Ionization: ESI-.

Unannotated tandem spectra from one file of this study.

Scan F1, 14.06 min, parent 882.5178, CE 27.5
255.2327 : 36 / 98.3357 : 30 / 78.9590 : 35 / 61.9883 : 1000

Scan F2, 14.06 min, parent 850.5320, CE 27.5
61.9883 : 1000

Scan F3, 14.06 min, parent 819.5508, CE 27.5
61.9883 : 1000

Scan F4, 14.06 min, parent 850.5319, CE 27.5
61.9883 : 1000

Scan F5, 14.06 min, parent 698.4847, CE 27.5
282.2519 : 55 / 281.2481 : 65 / 280.2361 : 224 / 279.2329 : 272 / 256.2365 : 121 / 255.2328 : 273 / 157.0868 : 44 / 152.9958 : 97 / 122.9851 : 34 / 78.9590 : 139 / 61.9883 : 1000

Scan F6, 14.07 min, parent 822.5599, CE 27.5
255.2332 : 33 / 146.9661 : 20 / 78.9591 : 21 / 63.9925 : 118 / 61.9883 : 1000

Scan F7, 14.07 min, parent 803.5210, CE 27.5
293.2129 : 29 / 281.2482 : 98 / 280.2363 : 495 / 279.2328 : 1000 / 279.2017 : 32 / 256.2362 : 191 / 255.2329 : 400 / 224.0688 : 29 / 168.0430 : 33 / 152.9958 : 48 / 78.9590 : 100 / 61.9883 : 327

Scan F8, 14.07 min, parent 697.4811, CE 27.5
281.2484 : 85 / 279.2328 : 451 / 279.2017 : 21 / 256.2367 : 31 / 255.2329 : 231 / 171.1024 : 27 / 157.0871 : 22 / 152.9958 : 75 / 122.9852 : 27 / 78.9590 : 77 / 61.9883 : 1000

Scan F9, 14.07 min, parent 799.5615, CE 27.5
279.2328 : 433 / 255.2328 : 335 / 152.9960 : 47 / 78.9590 : 132 / 61.9883 : 1000

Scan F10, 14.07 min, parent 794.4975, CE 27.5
279.2328 : 74 / 255.2322 : 92 / 152.9958 : 68 / 101.0246 : 74 / 78.9591 : 123 / 61.9883 : 1000

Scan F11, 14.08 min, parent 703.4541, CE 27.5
280.2359 : 86 / 279.2329 : 147 / 270.2153 : 64 / 269.2118 : 218 / 256.2363 : 182 / 255.2330 : 578 / 152.9958 : 649 / 135.0815 : 64 / 122.9853 : 151 / 96.9696 : 141 / 78.9590 : 1000 / 61.9883 : 423

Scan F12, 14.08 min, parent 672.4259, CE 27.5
410.2396 : 54 / 409.2351 : 44 / 392.2299 : 86 / 391.2243 : 55 / 281.2490 : 124 / 280.2363 : 258 / 279.2328 : 293 / 256.2362 : 670 / 255.2610 : 27 / 255.2329 : 1000 / 255.2054 : 26 / 211.1339 : 231 / 209.1178 : 26 / 153.9993 : 61 / 152.9958 : 690 / 96.9696 : 83 / 78.9590 : 480 / 61.9883 : 233

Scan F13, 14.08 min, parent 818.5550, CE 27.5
279.2328 : 82 / 255.2328 : 58 / 78.9590 : 20 / 61.9883 : 1000

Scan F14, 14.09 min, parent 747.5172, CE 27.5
328.2365 : 54 / 327.2323 : 29 / 284.2467 : 41 / 255.2320 : 88 / 152.9959 : 56 / 78.9590 : 101 / 63.9925 : 48 / 61.9883 : 1000

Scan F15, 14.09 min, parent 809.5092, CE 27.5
255.2329 : 85 / 98.3342 : 89 / 78.9590 : 103 / 61.9883 : 1000

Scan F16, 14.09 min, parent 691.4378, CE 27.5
256.2350 : 527 / 255.2327 : 865 / 152.9960 : 269 / 152.1163 : 432 / 151.1127 : 1000 / 122.9851 : 198 / 78.9591 : 339 / 61.9882 : 671

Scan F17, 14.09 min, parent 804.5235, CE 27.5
281.2412 : 306 / 280.2361 : 653 / 279.2328 : 960 / 256.2361 : 200 / 255.2325 : 488 / 78.9589 : 236 / 61.9883 : 1000

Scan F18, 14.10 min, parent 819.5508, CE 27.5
61.9883 : 1000

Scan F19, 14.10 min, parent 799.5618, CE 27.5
279.2330 : 471 / 255.2329 : 367 / 152.9957 : 56 / 78.9590 : 155 / 61.9883 : 1000

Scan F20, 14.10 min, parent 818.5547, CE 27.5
279.2330 : 73 / 255.2328 : 70 / 78.9589 : 20 / 61.9883 : 1000

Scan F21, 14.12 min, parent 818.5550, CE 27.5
279.2329 : 67 / 255.2327 : 59 / 61.9883 : 1000

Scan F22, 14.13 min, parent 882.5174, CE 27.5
255.2335 : 35 / 98.3336 : 36 / 78.9589 : 29 / 61.9883 : 1000

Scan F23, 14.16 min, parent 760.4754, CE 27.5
281.2486 : 289 / 280.2373 : 123 / 279.2328 : 347 / 255.2325 : 323 / 152.9956 : 277 / 78.9590 : 355 / 61.9883 : 1000

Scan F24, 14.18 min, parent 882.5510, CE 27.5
255.2326 : 44 / 98.3325 : 34 / 61.9883 : 1000

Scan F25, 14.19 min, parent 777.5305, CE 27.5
328.2360 : 49 / 327.2328 : 39 / 279.2327 : 153 / 270.2529 : 59 / 269.2484 : 118 / 255.2333 : 96 / 78.9591 : 95 / 61.9883 : 1000

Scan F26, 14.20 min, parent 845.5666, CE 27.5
87.0087 : 127 / 61.9883 : 1000

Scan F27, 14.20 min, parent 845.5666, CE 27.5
87.0088 : 171 / 61.9883 : 1000

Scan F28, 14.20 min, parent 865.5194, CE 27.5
255.2323 : 30 / 98.3355 : 30 / 78.9590 : 36 / 61.9883 : 1000

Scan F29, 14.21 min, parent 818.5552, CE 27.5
279.2327 : 62 / 255.2329 : 46 / 61.9883 : 1000

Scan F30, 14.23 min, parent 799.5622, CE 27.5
279.2329 : 405 / 255.2329 : 327 / 78.9591 : 117 / 61.9883 : 1000
